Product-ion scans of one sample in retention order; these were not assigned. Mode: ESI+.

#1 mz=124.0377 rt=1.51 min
strong (>30%): 124.038
medium (5-30%): 80.048 83.059 84.959 93.071

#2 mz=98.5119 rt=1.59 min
strong (>30%): 87.008 96.008 98.513

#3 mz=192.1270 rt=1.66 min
strong (>30%): 85.066 133.061 135.047 147.036 147.111 156.905 164.979 187.117
medium (5-30%): 98.977 116.963 127.045 131.000 132.957 134.961 146.970 149.010 154.952 164.025 167.020 168.946 186.949

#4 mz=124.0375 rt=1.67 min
strong (>30%): 124.037
medium (5-30%): 78.035 80.050 98.017 113.964 122.020

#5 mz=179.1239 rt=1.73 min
strong (>30%): 91.054 119.051 140.003 169.990 179.126
medium (5-30%): 97.065 111.965 120.043 126.973 133.107 136.956 149.183 155.002 158.013 169.038 172.922

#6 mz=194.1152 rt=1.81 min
strong (>30%): 194.117
medium (5-30%): 95.082 107.054 109.988 117.926 123.119 130.962 135.042 141.015 148.987 153.004 153.022 153.940 164.982 167.157 174.969 186.111
weak (<5%): 121.099 149.991 169.026 173.985 188.971

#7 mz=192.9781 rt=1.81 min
strong (>30%): 133.066 135.042 153.977 171.972 183.116 192.975
medium (5-30%): 111.049 130.998 142.952 146.962 146.979 147.024 148.990 149.959 150.939 150.978 152.945 153.004 154.023 164.930 164.982

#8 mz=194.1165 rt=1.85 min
strong (>30%): 164.985 192.128 194.115
medium (5-30%): 89.056 128.987 134.991 135.045 146.995 148.986 149.008 150.959 152.958 153.967 153.985 161.117 165.987 168.929 168.952 171.034 173.986 178.115 187.116

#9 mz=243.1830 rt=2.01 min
strong (>30%): 243.181
medium (5-30%): 97.100 98.062 98.975 102.090 108.094 115.975 123.116 124.992 135.116 149.016 158.972 187.012 189.132 195.958 198.141 200.962 201.980 203.056 204.085 221.150 230.154

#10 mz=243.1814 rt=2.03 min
strong (>30%): 243.182
medium (5-30%): 102.089 105.032 116.965 123.114 124.120 141.001 155.103 155.973 173.985 174.989 182.946 195.966 199.126 200.969 221.153 225.147

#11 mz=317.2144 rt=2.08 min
strong (>30%): 159.064 216.122 317.212
medium (5-30%): 109.100 123.118 124.038 131.002 149.053 173.128 176.092 183.041 190.012 217.127 247.942
weak (<5%): 81.069 126.057 140.916 203.062 256.042 276.999 285.889 314.740

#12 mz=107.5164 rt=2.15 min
strong (>30%): 75.012 93.021 96.010 105.030

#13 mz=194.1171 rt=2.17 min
strong (>30%): 135.044 194.115
medium (5-30%): 89.048 110.977 123.116 132.951 134.972 143.085 146.981 151.972 152.150 165.984 167.026 170.990 171.992 178.008 178.034 182.116 185.122 188.130 192.128

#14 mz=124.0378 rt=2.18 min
strong (>30%): 124.039
medium (5-30%): 119.033

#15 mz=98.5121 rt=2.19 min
strong (>30%): 87.004 96.010
medium (5-30%): 86.025 95.012

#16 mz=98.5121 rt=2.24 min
strong (>30%): 82.997 87.003 90.004 90.947 96.011

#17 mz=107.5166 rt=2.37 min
strong (>30%): 82.980 93.014 97.004
medium (5-30%): 105.031

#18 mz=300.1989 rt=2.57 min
strong (>30%): 193.136 216.123 300.196
medium (5-30%): 102.092 114.942 123.114 167.016 171.009 202.103 204.111 214.138 221.229 223.997 234.048 237.220 237.236 240.235 240.992 250.147 275.253 284.186 287.001

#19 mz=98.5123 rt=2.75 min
strong (>30%): 87.005
medium (5-30%): 86.000 95.012 96.009 97.012

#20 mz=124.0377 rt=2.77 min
strong (>30%): 124.038
medium (5-30%): 79.055 113.963

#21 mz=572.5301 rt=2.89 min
strong (>30%): 526.507 527.007
medium (5-30%): 81.960 112.990 114.947 131.003 133.006 149.011 164.993 182.947 214.986 282.034 285.283 316.947 350.989 400.908 428.859 447.826 506.005 536.875 546.471 566.945

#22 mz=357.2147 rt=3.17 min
strong (>30%): 202.105 250.155 355.199 357.215
medium (5-30%): 99.076 123.119 143.100 163.099 190.046 216.121 222.009 245.001 249.730 251.162 265.247 278.944 280.032 316.965 329.124 339.327 347.384 355.246

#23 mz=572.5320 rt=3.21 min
strong (>30%): 131.000 526.504
medium (5-30%): 149.011 165.898 206.975 217.949 223.046 231.090 242.912 301.911 309.864 393.983 402.067 415.174 420.335 451.946 453.930 472.947 527.000 527.227 527.499 535.526

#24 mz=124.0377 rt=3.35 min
strong (>30%): 124.038
weak (<5%): 90.950

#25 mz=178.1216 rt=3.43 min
strong (>30%): 178.120
medium (5-30%): 91.055 98.975 103.947 112.029 115.995 130.996 131.974 132.002 135.999 143.036 161.982 166.975 174.057

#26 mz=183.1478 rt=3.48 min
strong (>30%): 156.137 183.146
medium (5-30%): 141.957 159.967 177.979
weak (<5%): 85.061 105.072 113.962 117.975 120.914 121.105 138.011 142.978 144.027 147.030 156.093 157.139 158.024 160.982 162.031 166.015

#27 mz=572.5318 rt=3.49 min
strong (>30%): 526.505
medium (5-30%): 131.000 137.013 149.005 224.094 243.121 257.242 261.115 263.040 270.044 282.852 333.937 340.228 418.238 437.010 453.939 455.078 470.950 481.303 527.520 530.290 543.491

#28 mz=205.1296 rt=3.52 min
strong (>30%): 205.128
medium (5-30%): 92.004 95.081 124.084 131.002 154.999 169.027 181.034 184.992 193.135 202.132
weak (<5%): 164.980

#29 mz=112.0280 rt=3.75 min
strong (>30%): 112.028
medium (5-30%): 84.017 88.024 88.950 89.002 93.005 93.019 97.029 99.020 100.940 106.018 109.021

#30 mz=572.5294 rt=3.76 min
strong (>30%): 526.504
medium (5-30%): 100.945 137.058 149.010 187.107 207.112 277.815 301.151 310.980 322.222 331.188 337.207 368.943 376.038 395.053 451.982 476.240 481.925 526.963 535.539 551.206 565.950

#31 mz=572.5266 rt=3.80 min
strong (>30%): 339.218 526.503
medium (5-30%): 131.004 136.070 181.155 183.117 196.147 208.112 231.096 270.813 291.160 338.213 387.455 433.938 442.491 454.751 526.008 526.464 540.002 543.943 568.325 568.961

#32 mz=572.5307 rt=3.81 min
strong (>30%): 526.507
medium (5-30%): 97.970 149.010 154.008 167.018 170.967 173.137 250.911 328.176 339.946 351.991 357.219 381.018 385.137 464.535 478.173 491.033 527.013 535.312 547.001 562.335 570.303

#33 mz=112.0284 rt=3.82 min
strong (>30%): 112.028
medium (5-30%): 79.017 84.014 88.007 88.024 90.948 93.021 107.021

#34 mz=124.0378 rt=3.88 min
strong (>30%): 124.038
medium (5-30%): 109.946 112.028 119.017
weak (<5%): 83.060 84.961 99.949 111.005 115.957

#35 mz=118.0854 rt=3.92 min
strong (>30%): 118.085
medium (5-30%): 106.028

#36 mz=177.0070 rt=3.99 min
strong (>30%): 112.025 125.018 125.959 131.001 134.997 138.054 149.011 150.973 167.023 170.986 177.004

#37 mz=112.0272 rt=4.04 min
strong (>30%): 97.008 99.016 112.027
medium (5-30%): 75.009 84.016 90.013 98.971 100.032 101.007 110.021

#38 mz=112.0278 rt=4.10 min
strong (>30%): 112.028
medium (5-30%): 81.010 84.017 88.024 89.013 90.015 90.944 91.008 98.006 99.014 99.949 100.013
weak (<5%): 100.941

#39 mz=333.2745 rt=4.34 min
strong (>30%): 331.259 333.272
medium (5-30%): 113.093 123.121 131.005 141.019 164.113 207.072 230.018 233.045 252.962 258.172 269.081 289.052 291.835 293.009 293.236 297.116 311.194 311.281 316.851 318.219

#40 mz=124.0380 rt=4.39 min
strong (>30%): 124.037
medium (5-30%): 97.530

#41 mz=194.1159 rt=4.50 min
strong (>30%): 194.114
medium (5-30%): 89.060 91.055 123.027 134.913 135.046 135.165 149.012 149.993 150.975 153.067 153.977 165.060 167.024 170.940 173.012 182.114 184.132 186.230 186.792 190.978 192.131

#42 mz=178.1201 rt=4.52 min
strong (>30%): 178.120
medium (5-30%): 112.026 118.970 119.049 126.025 128.987 140.996 149.010 150.084 155.999 159.003 159.971 161.057
weak (<5%): 163.137

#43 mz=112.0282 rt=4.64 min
strong (>30%): 93.020 112.028
medium (5-30%): 88.003 97.009 97.028 98.009 99.018 100.015 103.021 106.013 107.026 109.019
weak (<5%): 84.024 89.005 90.954 98.976 103.942

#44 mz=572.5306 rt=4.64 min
strong (>30%): 526.500
medium (5-30%): 157.979 164.888 167.019 239.122 317.186 347.080 415.287 433.950 472.324 496.821 506.049 524.197 527.003 528.507 535.501 543.502 545.960 547.038 551.731 554.204 570.224

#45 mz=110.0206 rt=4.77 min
strong (>30%): 87.005 96.009 98.018
medium (5-30%): 96.096 96.119 97.008 99.946 101.900

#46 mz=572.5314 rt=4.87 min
strong (>30%): 526.511
medium (5-30%): 206.966 236.962 237.163 247.084 247.933 258.983 260.926 279.957 321.081 336.988 367.392 393.449 403.094 418.166 429.824 440.229 472.785 527.507 528.011 562.353 565.951

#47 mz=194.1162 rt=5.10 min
strong (>30%): 194.114
medium (5-30%): 80.948 81.068 101.949 109.957 110.973 120.080 135.046 141.968 144.955 150.012 150.965 181.115 184.134
weak (<5%): 167.016 176.054

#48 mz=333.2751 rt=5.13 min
strong (>30%): 331.267 333.277
medium (5-30%): 83.085 130.999 135.001 142.039 149.012 178.958 188.978 192.176 196.868 223.921 233.068 237.113 239.022 296.104 296.962 303.137 304.368 311.941 331.153 331.208

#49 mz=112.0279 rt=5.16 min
strong (>30%): 112.027
medium (5-30%): 77.013 79.999 93.025 97.011 97.020 99.019 106.945

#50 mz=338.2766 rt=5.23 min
strong (>30%): 338.279
medium (5-30%): 154.139 166.126 186.013 226.152 281.001
weak (<5%): 76.018 157.093 193.984 211.040 226.081 227.166 234.024 247.032 248.046 255.011 257.040 271.117 297.933 311.177 313.116 331.223

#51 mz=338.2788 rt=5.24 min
strong (>30%): 226.154 338.279
medium (5-30%): 263.005
weak (<5%): 86.106 105.077 125.129 135.121 143.090 153.126 163.146 167.138 183.034 183.111 228.194 243.002 253.984 254.207 286.933 294.979 296.092 296.846 321.190

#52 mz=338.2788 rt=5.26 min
strong (>30%): 338.277
medium (5-30%): 166.136 226.153
weak (<5%): 116.071 134.014 135.002 142.085 154.136 162.105 185.071 208.140 210.966 227.152 251.079 262.934 268.862 294.888 295.069 296.032 303.129 311.257 336.199

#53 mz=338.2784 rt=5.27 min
strong (>30%): 338.280
medium (5-30%): 196.147 226.152 331.212
weak (<5%): 116.066 126.109 154.131 167.131 205.072 227.157 227.946 244.992 247.048 263.006 263.984 278.968 288.167 297.116 310.250 315.179 331.842 336.217

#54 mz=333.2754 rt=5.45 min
strong (>30%): 333.271
medium (5-30%): 110.025 134.046 149.005 179.014 179.987 191.175 194.982 196.974 226.925 227.190 254.872 265.258 271.015 287.094 310.942 311.190 313.303 313.937 330.802 331.249
weak (<5%): 276.927

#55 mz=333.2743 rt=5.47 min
strong (>30%): 331.263 333.272
medium (5-30%): 165.006 184.078 197.025 225.092 227.059 229.950 230.979 233.068 237.117 266.006 267.074 283.851 296.221 303.144 308.103 309.892 311.188 314.938 317.247 331.090

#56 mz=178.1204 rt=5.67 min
strong (>30%): 178.123
medium (5-30%): 104.052 131.003 149.008 159.002

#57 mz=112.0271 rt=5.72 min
strong (>30%): 112.029
medium (5-30%): 79.005 88.014 97.009 98.006 99.004 99.019 100.011 110.016
weak (<5%): 93.019

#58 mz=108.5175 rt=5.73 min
strong (>30%): 86.005 95.894 96.011 96.084 97.857 98.015

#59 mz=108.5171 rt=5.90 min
strong (>30%): 98.513
medium (5-30%): 77.491 89.484 89.506 96.011 97.515 105.026

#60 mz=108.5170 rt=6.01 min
strong (>30%): 87.003 93.019 96.010 96.999

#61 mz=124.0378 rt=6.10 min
strong (>30%): 123.054 124.038
medium (5-30%): 123.024 124.084

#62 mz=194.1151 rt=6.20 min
strong (>30%): 194.116
medium (5-30%): 89.057 107.069 112.990 120.078 130.999 135.007 135.045 149.010 151.148 152.974 154.970 170.976 192.126
weak (<5%): 98.967 172.988

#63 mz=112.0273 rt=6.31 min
strong (>30%): 84.016 88.003 88.953 92.006 97.011 98.009 98.017 100.013 101.011 106.017 109.019 112.027
medium (5-30%): 82.942 93.021 99.020 103.022

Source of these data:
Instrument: maXis
Run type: blank
Title: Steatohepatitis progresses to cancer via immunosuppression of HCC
